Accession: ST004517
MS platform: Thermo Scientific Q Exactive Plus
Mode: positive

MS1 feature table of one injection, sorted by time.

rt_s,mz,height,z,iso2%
360,312.1918,8.6e5,1,-
361,158.0966,9.5e5,1,-
361,273.2173,7.5e5,1,-
361,214.0862,5.5e5,1,-
361,343.1289,4.4e5,1,-
362,245.1862,1.5e6,1,-
362,245.0957,9.6e5,1,-
362,342.1762,8.8e5,1,-
362,317.2072,4.6e5,1,-
363,391.2075,1.2e6,1,-
364,289.1184,2.0e6,1,-
364,311.1701,1.6e6,1,-
364,356.2279,1.2e6,1,-
364,267.1803,6.7e5,1,-
364,314.2173,4.8e5,1,-
365,361.2333,5.5e5,1,-
365,472.2751,4.5e5,1,-
366,204.1144,1.5e6,2,-
366,407.2210,8.2e5,1,-
366,195.6010,5.1e5,2,-
367,358.2435,3.4e6,1,2
367,341.2171,7.1e5,1,-
368,201.1962,1.0e6,1,-
368,298.1863,5.8e5,1,-
368,123.0441,5.8e5,1,-
368,214.1439,4.6e5,1,-
369,303.1917,2.8e6,1,2
370,492.3014,7.5e5,1,5
371,411.2224,4.4e5,1,-
371,403.2703,1.1e6,1,-
372,460.3114,2.9e6,1,3
372,437.2355,6.6e5,-,-
372,279.1704,5.6e5,1,-
374,275.1026,7.4e5,1,-
374,159.0442,4.6e5,-,-
374,317.2071,4.5e5,1,-
375,107.0492,1.0e6,-,-
375,340.1756,6.3e5,1,-
375,241.0708,4.7e5,1,-
378,460.2389,7.4e5,1,-
379,474.2908,8.0e5,1,-
379,232.1182,5.5e5,1,-
379,203.1469,3.5e6,2,-
379,323.1603,1.5e6,1,-
379,429.2332,1.0e6,1,-
380,226.1276,7.1e5,2,-
381,450.2448,1.0e6,1,9
382,268.1393,7.0e5,1,-
382,115.0946,1.0e6,-,-
383,184.0970,1.2e6,1,-
383,516.3014,8.4e5,1,-
383,192.0656,7.4e5,1,-
384,321.1447,4.6e5,1,-
384,522.2653,4.6e5,1,-
386,480.2339,1.0e6,1,-
386,536.3274,7.1e5,1,8
387,402.2697,2.2e6,1,3
387,405.2859,2.5e6,1,-
387,103.1230,2.0e6,1,-
387,126.0914,6.7e5,1,-
387,385.2431,5.3e5,1,-
388,358.2434,5.5e5,1,-
389,504.3373,1.8e6,1,5
389,386.2019,9.8e5,1,-
389,312.2016,5.7e5,1,-
389,481.2616,5.7e5,1,-
390,355.1962,1.8e6,1,-
390,328.2330,5.4e5,1,-
390,400.2541,4.7e5,1,-
390,232.1182,4.8e5,-,-
392,174.1126,5.4e5,-,-
393,183.0918,7.5e5,-,-
393,287.1139,3.6e6,1,1
394,342.2123,6.5e5,1,5
396,86.0966,3.1e6,1,-
396,405.2860,1.9e6,1,-
396,103.1230,1.4e6,-,-
396,504.2649,7.6e5,1,5
397,473.2592,9.4e5,1,-
397,518.3169,5.9e5,1,-
397,294.1125,5.7e5,1,-
399,405.2233,1.3e6,1,-
400,118.0862,2.3e6,-,-
400,560.3276,1.4e6,1,-
401,580.3537,6.2e5,1,-
402,279.1703,7.5e5,1,-
403,154.0863,4.8e5,1,-
404,441.2229,1.4e6,1,5
404,522.2652,1.4e6,1,-
404,229.1912,7.8e5,1,-
405,446.2957,1.7e6,1,4
405,525.2876,5.6e5,1,-
406,548.3633,1.6e6,1,6
409,305.1860,2.1e6,1,-
409,180.1019,1.5e6,1,-
409,407.3015,9.5e5,1,-
409,272.1129,8.6e5,1,-
409,381.2495,8.4e5,1,-
409,103.1230,8.2e5,-,-
409,134.0600,6.9e5,1,-
409,342.2123,5.1e5,1,-
410,211.1330,7.0e5,1,-
411,405.2231,6.9e5,1,-
411,372.2591,6.5e5,1,-
411,399.2224,1.6e6,1,-
411,430.2282,9.6e5,1,4
411,186.1125,4.9e5,-,-
411,243.1228,4.5e5,1,-
411,225.1123,4.4e5,-,-
412,325.1757,1.5e6,1,-
413,517.2851,8.3e5,1,-
413,548.2907,7.4e5,1,6
414,164.0706,1.3e6,1,-
414,182.0812,2.3e6,1,-
414,604.3534,1.8e6,1,-
414,376.1866,1.2e6,1,-
414,542.2702,6.3e5,1,-
415,624.3798,4.9e5,1,8
417,312.1653,1.6e6,1,-
417,391.0957,1.0e6,1,-
417,386.2384,5.8e5,1,-
418,268.6576,6.8e5,2,-
418,87.0805,4.6e5,-,-
418,356.2278,4.5e5,1,-
419,478.2755,8.9e5,1,-
420,592.3898,1.5e6,1,6
420,569.3138,5.2e5,1,-
420,274.1699,4.8e5,2,-
421,490.3219,1.2e6,1,6
422,111.0805,9.2e5,1,-
424,148.1121,2.9e6,1,-
426,199.1077,6.0e5,1,-
427,648.3796,1.5e6,1,-
427,333.2069,7.2e5,2,-
427,561.3114,7.1e5,1,-
427,324.6936,4.5e5,2,-
428,592.3173,6.3e5,1,7
429,325.1759,4.7e5,1,-
430,480.2338,9.2e5,1,-
430,402.2234,7.6e5,1,-
430,416.2853,5.2e5,1,-
431,443.2486,1.3e6,1,-
431,235.1078,5.5e5,1,-
431,259.6254,5.0e5,2,-
431,488.3062,4.4e5,1,-
431,474.2543,1.0e6,1,-
433,304.6963,3.6e6,2,-
433,229.1912,2.5e6,1,-
433,312.2170,2.4e6,1,7
433,313.2096,2.0e6,2,-
433,433.2366,2.0e6,1,-
433,636.4160,7.8e5,1,-
433,105.0005,4.6e5,-,-
434,210.1126,8.1e5,-,-
434,193.0496,4.8e5,-,-
434,107.0492,4.6e5,-,-
435,534.3481,8.5e5,1,-
435,220.1006,6.8e5,-,-
437,177.0547,1.9e6,1,-
437,430.2647,5.4e5,1,-
438,195.0653,3.5e6,1,-
438,320.1992,7.0e5,1,-
438,311.6859,4.4e5,2,-
439,356.2280,4.6e5,-,-
439,307.1653,3.3e6,1,-
439,337.1758,4.6e5,1,-
440,355.2201,2.0e6,2,-
440,692.4060,1.1e6,1,-
440,346.7068,9.1e5,2,-
440,365.2332,7.5e5,2,-
440,338.1935,7.4e5,2,-
441,605.3377,5.0e5,1,-
441,636.3436,6.0e5,1,-
442,325.0820,1.0e6,1,-
443,358.2334,4.6e5,-,-
444,477.2706,6.6e5,1,7
444,168.6122,6.1e5,2,-
444,229.1222,5.8e5,2,-
444,341.1019,2.3e6,1,-
444,356.1914,2.0e6,1,9
444,369.0968,6.5e5,1,-
444,387.1072,5.6e5,1,-
445,635.3845,2.2e6,1,6
445,680.4421,7.6e5,1,-
446,284.6784,7.2e5,2,-
446,316.1806,5.5e5,2,-
446,460.3114,4.5e5,1,-
447,487.2747,1.3e6,1,-
448,346.2225,1.0e6,1,-
448,578.3744,5.9e5,1,-
449,206.0813,7.1e5,1,-
450,251.1854,2.5e6,1,-
450,387.2461,8.0e5,2,-
450,131.0855,6.6e5,-,-
451,377.2330,2.6e6,2,-
451,368.7198,1.0e6,2,-
451,360.2064,7.5e5,2,-
451,736.4319,6.7e5,1,-
452,307.1077,3.8e6,1,-
452,284.6783,6.4e5,-,-
